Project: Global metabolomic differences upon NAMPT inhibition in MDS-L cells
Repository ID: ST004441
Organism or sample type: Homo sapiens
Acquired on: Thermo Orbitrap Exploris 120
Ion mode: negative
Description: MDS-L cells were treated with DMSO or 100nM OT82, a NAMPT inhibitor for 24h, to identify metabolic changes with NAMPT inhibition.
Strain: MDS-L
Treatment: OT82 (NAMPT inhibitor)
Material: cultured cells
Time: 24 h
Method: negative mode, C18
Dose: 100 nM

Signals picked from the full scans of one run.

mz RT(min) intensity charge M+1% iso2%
608.946 0.81 9.7e4 - - -
697.998 0.81 4.2e5 - - -
661.970 0.81 4.2e5 - - -
926.967 0.81 4.1e5 - - -
731.992 0.81 4.1e5 - - -
668.977 0.81 4.0e5 1 33 -
524.996 0.81 3.6e5 - - -
198.075 0.81 3.6e5 - - -
294.093 0.81 3.6e5 - - -
702.970 0.81 3.6e5 - - -
376.097 0.81 3.6e5 - - -
778.992 0.81 3.3e5 - - -
630.960 0.81 3.2e5 - - -
769.010 0.81 3.2e5 - - -
698.977 0.81 2.9e5 - - -
712.963 0.81 2.9e5 - - -
654.961 0.81 2.7e5 - - -
791.982 0.81 2.7e5 - - -
813.016 0.81 2.4e5 - - -
961.047 0.81 2.2e5 - - -
458.100 0.81 2.1e5 - - -
182.013 0.81 2.0e5 - - -
780.981 0.81 1.9e5 - - -
876.968 0.81 1.7e5 - - -
540.103 0.81 1.6e5 - - -
773.973 0.81 1.5e5 - - -
732.493 0.81 1.5e5 - - -
773.495 0.81 1.5e5 - - -
332.003 0.81 1.5e5 - - -
959.012 0.81 1.5e5 - - -
966.959 0.81 1.4e5 - - -
598.955 0.81 1.3e5 - - -
832.984 0.81 1.3e5 - - -
780.503 0.81 1.1e5 - - -
568.009 0.82 4.2e5 - - -
743.973 0.82 3.9e5 2 53 -
765.985 0.82 3.5e5 - - -
627.976 0.82 3.4e5 1 52 -
813.995 0.82 3.2e5 - - -
621.025 0.82 2.7e5 - - -
640.964 0.82 2.6e5 - - -
705.985 0.82 2.5e5 - - -
802.014 0.82 2.3e5 - - -
918.979 0.82 2.2e5 - - -
836.008 0.82 2.2e5 - - -
293.012 0.82 2.2e5 - - -
871.950 0.82 2.2e5 - - -
732.971 0.82 2.1e5 - - -
970.993 0.82 2.0e5 - - -
713.003 0.82 2.0e5 - - -
884.018 0.82 2.0e5 - - -
751.960 0.82 2.0e5 - - -
768.020 0.82 2.0e5 - - -
947.031 0.82 1.9e5 - - -
479.978 0.82 1.9e5 - - -
686.017 0.82 1.8e5 - - -
907.979 0.82 1.7e5 - - -
729.975 0.82 1.7e5 - - -
688.011 0.82 1.7e5 - - -
937.001 0.82 1.7e5 - - -
859.970 0.82 1.7e5 - - -
710.480 0.82 1.7e5 - - -
890.945 0.82 1.6e5 - - -
910.994 0.82 1.5e5 - - -
760.971 0.82 1.5e5 - - -
545.972 0.82 1.5e5 - - -
831.951 0.82 1.5e5 - - -
753.963 0.82 1.5e5 - - -
698.500 0.82 1.5e5 - - -
720.950 0.82 1.5e5 - - -
799.973 0.82 1.4e5 - - -
662.471 0.82 1.4e5 - - -
869.992 0.82 1.3e5 - - -
546.980 0.82 1.3e5 - - -
855.976 0.82 1.3e5 - - -
234.981 0.82 1.1e5 - - -
688.944 0.82 1.0e5 - - -
615.953 0.82 1.0e5 - - -
866.031 0.82 8.5e4 - - -
780.000 0.82 3.1e5 - - -
456.972 0.82 3.0e5 - - -
754.005 0.82 2.9e5 - - -
524.004 0.82 2.8e5 - - -
650.013 0.82 2.6e5 - - -
582.980 0.82 2.5e5 - - -
635.040 0.82 2.4e5 - - -
746.986 0.82 2.4e5 - - -
956.975 0.82 2.3e5 - - -
840.977 0.82 2.1e5 - - -
657.498 0.82 2.1e5 - - -
850.023 0.82 2.0e5 - - -
691.970 0.82 1.9e5 - - -
860.995 0.82 1.8e5 - - -
643.483 0.82 1.6e5 - - -
862.003 0.82 1.6e5 - - -
895.018 0.82 1.6e5 - - -
821.982 0.82 1.6e5 - - -
658.975 0.82 1.5e5 - - -
925.019 0.82 1.4e5 - - -
807.489 0.82 1.4e5 2 120 -
599.962 0.82 1.3e5 - - -
703.473 0.82 1.3e5 - - -
944.008 0.82 1.3e5 - - -
684.484 0.82 1.3e5 - - -
568.965 0.82 1.2e5 - - -
142.996 0.82 1.2e5 - - -
127.997 0.82 1.1e5 - - -
795.508 0.82 1.0e5 - - -
809.022 0.83 2.1e5 - - -
113.993 0.83 1.4e5 - - -
152.978 0.83 9.6e4 - - -
360.989 0.83 4.3e5 - - -
464.959 0.83 2.9e5 - - -
818.968 0.83 2.3e5 - - -
650.968 0.83 2.0e5 - - -
866.978 0.83 2.0e5 - - -
785.475 0.83 1.5e5 - - -
727.019 0.83 1.5e5 - - -
717.966 0.83 1.4e5 - - -
948.980 0.83 1.2e5 - - -
173.104 0.83 1.2e5 - - -
788.939 0.83 1.1e5 - - -
709.979 0.84 3.2e5 - - -
750.980 0.84 2.7e5 - - -
404.003 0.84 2.3e5 - - -
643.984 0.84 2.3e5 - - -
510.980 0.84 2.1e5 - - -
548.957 0.84 1.9e5 - - -
703.028 0.84 1.6e5 - - -
828.990 0.84 1.5e5 - - -
817.012 0.84 1.5e5 - - -
766.487 0.84 1.2e5 - - -
860.939 0.84 1.0e5 - - -
600.971 0.84 3.7e5 - - -
836.976 0.84 3.2e5 - - -
736.965 0.84 3.1e5 - - -
601.979 0.84 3.0e5 - - -
620.966 0.84 3.0e5 - - -
683.982 0.84 3.0e5 - - -
884.956 0.84 2.5e5 1 41 -
411.991 0.84 2.4e5 - - -
739.980 0.84 1.9e5 2 69 -
644.939 0.84 1.7e5 - - -
500.977 0.84 1.6e5 - - -
810.002 0.84 1.6e5 - - -
727.998 0.84 1.4e5 - - -
668.958 0.84 1.2e5 - - -
730.954 0.84 1.1e5 - - -
696.932 0.84 1.1e5 - - -
867.957 0.84 9.8e4 - - -
432.966 0.84 7.1e4 - - -
576.952 0.84 3.8e5 - - -
658.955 0.84 3.3e5 - - -
830.949 0.84 3.2e5 - - -
669.957 0.84 2.9e5 - - -
822.961 0.84 2.9e5 - - -
784.974 0.84 2.7e5 - - -
740.958 0.84 2.6e5 - - -
761.013 0.84 2.5e5 - - -
720.011 0.84 2.4e5 - - -
843.016 0.84 2.4e5 - - -
428.977 0.84 2.3e5 - - -
623.982 0.84 2.0e5 - - -
904.964 0.84 1.8e5 - - -
837.957 0.84 1.8e5 - - -
561.981 0.84 1.8e5 - - -
847.989 0.84 1.7e5 - - -
833.964 0.84 1.7e5 - - -
594.990 0.84 1.5e5 - - -
756.932 0.84 1.4e5 - - -
679.010 0.84 1.3e5 - - -
246.960 0.84 1.2e5 - - -
852.953 0.84 1.2e5 - - -
706.487 0.84 8.9e4 - - -
689.952 0.84 8.3e4 - - -
628.966 0.85 3.6e5 - - -
620.979 0.85 2.5e5 - - -
238.994 0.85 1.4e5 - - -
744.952 0.85 1.4e5 - - -
616.974 0.85 1.4e5 - - -
662.949 0.85 1.3e5 - - -
734.930 0.85 1.2e5 - - -
942.941 0.85 1.0e5 - - -
322.995 0.85 9.0e4 - - -
952.943 0.85 8.6e4 - - -
484.978 0.85 6.6e4 - - -
579.966 0.85 2.8e5 - - -
596.954 0.85 9.6e4 - - -
390.982 0.85 6.9e4 - - -
508.964 0.86 3.9e5 - - -
346.974 0.86 2.0e5 - - -
562.937 0.86 1.6e5 - - -
726.942 0.86 1.3e5 - - -
298.932 0.86 9.3e4 - - -
648.926 0.86 7.9e4 - - -
122.025 0.86 7.7e4 - - -
789.946 0.86 7.7e4 - - -
416.953 0.86 6.2e4 - - -
606.941 0.86 6.0e4 - - -
426.961 0.86 2.5e5 - - -
